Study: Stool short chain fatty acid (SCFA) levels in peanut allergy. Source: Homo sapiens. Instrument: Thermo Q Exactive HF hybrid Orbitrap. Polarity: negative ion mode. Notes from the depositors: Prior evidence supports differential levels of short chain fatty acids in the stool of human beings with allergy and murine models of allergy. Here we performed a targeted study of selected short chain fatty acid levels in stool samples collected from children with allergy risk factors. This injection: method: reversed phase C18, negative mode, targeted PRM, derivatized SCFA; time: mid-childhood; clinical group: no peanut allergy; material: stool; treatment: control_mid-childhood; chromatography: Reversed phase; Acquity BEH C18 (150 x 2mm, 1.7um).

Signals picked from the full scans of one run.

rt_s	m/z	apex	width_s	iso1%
628	329.0895	1.2e4	3	-
629	366.8878	4.9e3	2	-
630	174.9151	1.9e4	4	-
630	215.0096	1.8e4	1	-
630	235.8620	1.2e4	5	-
630	180.9296	8.8e3	5	-
631	325.1483	1.2e4	7	-
631	327.1914	5.1e3	9	-
631	334.9117	5.0e3	7	-
631	339.9113	7.0e3	7	-
631	183.9126	4.8e3	11	-
632	174.9965	2.0e4	7	-
632	322.9046	5.1e3	6	-
632	202.9605	4.9e3	31	-
632	261.1890	8.2e3	3	-
632	209.8335	5.8e3	28	-
633	300.9194	5.4e3	6	-
633	324.8592	5.2e3	5	-
633	339.9113	8.4e3	4	-
633	186.9138	5.4e3	40	-
633	249.9193	5.2e3	11	-
633	215.0096	2.1e4	1	-
633	313.1484	1.2e4	3	-
634	311.8522	5.9e3	47	-
634	347.0572	1.6e4	3	-
634	363.1932	6.1e3	2	-
634	493.1617	5.4e3	2	-
634	457.1849	2.3e4	3	21
634	362.1728	7.3e3	3	-
634	345.1348	6.0e3	3	-
635	171.9464	6.2e3	16	-
635	161.9128	4.9e3	6	-
635	242.8746	9.6e3	8	-
635	342.9479	6.1e3	19	-
635	363.8762	4.8e3	18	-
635	216.9370	4.8e3	7	-
636	286.0967	1.2e4	3	-
636	313.1158	1.9e4	3	-
636	323.9008	5.9e3	5	-
636	290.1977	2.0e4	8	-
636	270.0888	2.0e4	3	-
636	372.1761	1.2e4	4	-
636	339.9116	7.7e3	2	-
636	355.8557	5.0e3	10	-
636	300.9195	4.8e3	2	-
637	305.1187	2.1e4	2	33
637	291.2004	9.7e3	31	-
637	288.0937	5.0e3	2	-
637	295.1166	5.0e3	2	-
637	366.8879	4.8e3	5	-
637	466.8746	5.2e3	20	-
637	227.1288	2.8e4	4	13
638	283.1012	1.5e4	5	-
638	315.0582	8.4e3	3	-
638	196.9465	6.9e3	12	-
638	171.0193	5.1e3	8	-
638	297.0474	9.3e3	3	-
638	180.9296	9.0e3	5	-
638	366.9310	6.0e3	22	-
638	174.9147	1.8e4	3	-
638	339.9105	7.6e3	5	-
639	329.2337	9.4e3	5	-
639	475.1978	5.8e3	2	-
639	330.1100	7.6e3	3	-
639	174.9972	1.8e4	4	-
639	352.0920	1.4e4	3	-
639	380.9952	9.8e3	3	-
639	262.1199	9.2e3	3	-
639	285.1016	6.0e3	3	-
639	360.9747	5.4e3	27	-
640	382.9931	8.6e3	2	-
640	333.8952	6.1e3	34	-
640	185.0813	5.3e3	11	-
641	299.1491	1.2e4	20	-
641	379.8214	5.0e3	15	-
641	414.1505	1.2e4	5	-
641	181.0164	8.2e3	4	-
641	366.1443	6.0e3	18	-
641	209.9210	6.3e3	32	-
641	468.8973	5.2e3	26	-
642	199.8990	8.0e3	13	-
642	166.9260	5.6e3	4	-
642	295.8820	4.8e3	9	-
642	181.0164	7.1e3	2	-
642	236.1040	6.0e3	7	-
642	293.1797	4.8e3	1	-
642	427.1114	5.0e3	9	-
642	249.9193	4.9e3	2	-
643	339.9111	6.7e3	8	-
643	416.8473	5.1e3	12	-
643	152.0219	5.6e3	2	-
643	208.0725	3.0e4	4	11
643	454.1488	1.1e4	3	-
643	450.2252	7.2e3	2	-
643	271.9021	6.7e3	36	-
643	218.0569	5.9e3	3	-
643	255.1512	2.6e4	3	-
643	211.0973	5.6e3	7	-
644	284.9322	5.1e3	6	-
644	300.9194	5.0e3	8	-
644	196.9465	6.7e3	11	-
644	263.8896	5.9e3	59	-
645	288.0937	8.6e3	3	-
645	199.8981	6.1e3	12	-
645	347.0108	5.2e3	2	-
645	222.8857	5.0e3	2	-
645	251.1169	4.9e3	3	-
645	313.1158	2.8e4	3	15
645	286.0967	2.3e4	3	-
646	296.1255	6.7e3	3	-
646	220.9127	4.8e3	9	-
646	315.1815	8.3e3	3	-
646	462.8797	5.9e3	42	-
646	290.9494	4.8e3	36	-
646	174.9146	2.0e4	8	-
646	235.8621	1.3e4	11	-
646	180.9296	9.4e3	8	-
646	235.9883	5.4e3	1	-
646	415.8671	5.4e3	9	-
646	248.8914	5.2e3	11	-
646	320.8714	5.0e3	7	-
647	172.9819	4.9e3	20	-
647	339.9107	8.3e3	10	-
647	232.9980	5.4e3	18	-
648	487.2345	1.3e4	3	-
648	436.1995	1.0e4	2	-
649	174.9154	1.2e4	2	-
649	235.8634	8.5e3	2	-
649	363.8763	5.8e3	5	-
649	180.9305	5.5e3	7	-
649	218.9700	4.9e3	6	-
649	324.8591	5.7e3	18	-
649	379.2343	6.7e3	20	-
650	483.3335	2.9e4	3	26
650	221.9499	5.5e3	4	-
650	455.1431	4.9e3	15	-
650	188.0348	8.6e3	5	-
650	410.1858	8.0e3	2	-
650	190.8879	4.9e3	15	-
650	437.2047	2.3e4	3	25
650	420.2148	8.0e3	3	-
650	366.8878	5.3e3	8	-
651	343.0800	1.1e4	3	-
651	272.0447	1.1e4	2	-
651	194.9054	5.4e3	7	-
651	168.0295	5.3e3	9	-
651	445.8320	4.8e3	8	-
651	299.0636	1.0e4	3	-
652	266.9480	1.2e4	4	-
652	237.9448	9.7e3	3	-
652	305.1188	1.2e4	3	-
652	201.9320	5.0e3	2	-
652	161.9128	4.8e3	5	-
652	187.1334	1.8e4	4	-
652	257.8193	5.1e3	10	-
652	351.1243	1.3e4	3	-
652	339.9120	6.9e3	7	-
652	209.9211	5.6e3	2	-
652	305.1973	5.3e3	6	-
652	159.1019	5.2e3	37	-
653	324.1396	1.1e4	3	-
653	278.1341	1.1e4	3	-
653	464.2771	1.4e4	3	34
654	161.9349	4.9e3	5	-
654	347.0572	7.8e3	2	-
654	481.0428	7.1e3	3	-
655	482.2053	1.0e4	2	-
655	333.1301	5.5e3	2	-
656	265.1424	2.1e4	3	-
656	333.1368	1.2e4	3	-
656	239.1288	5.9e3	5	-
658	215.0096	1.9e4	2	-
658	361.0638	6.6e3	2	-
658	436.1997	2.0e4	3	32
658	297.0475	6.3e3	2	-
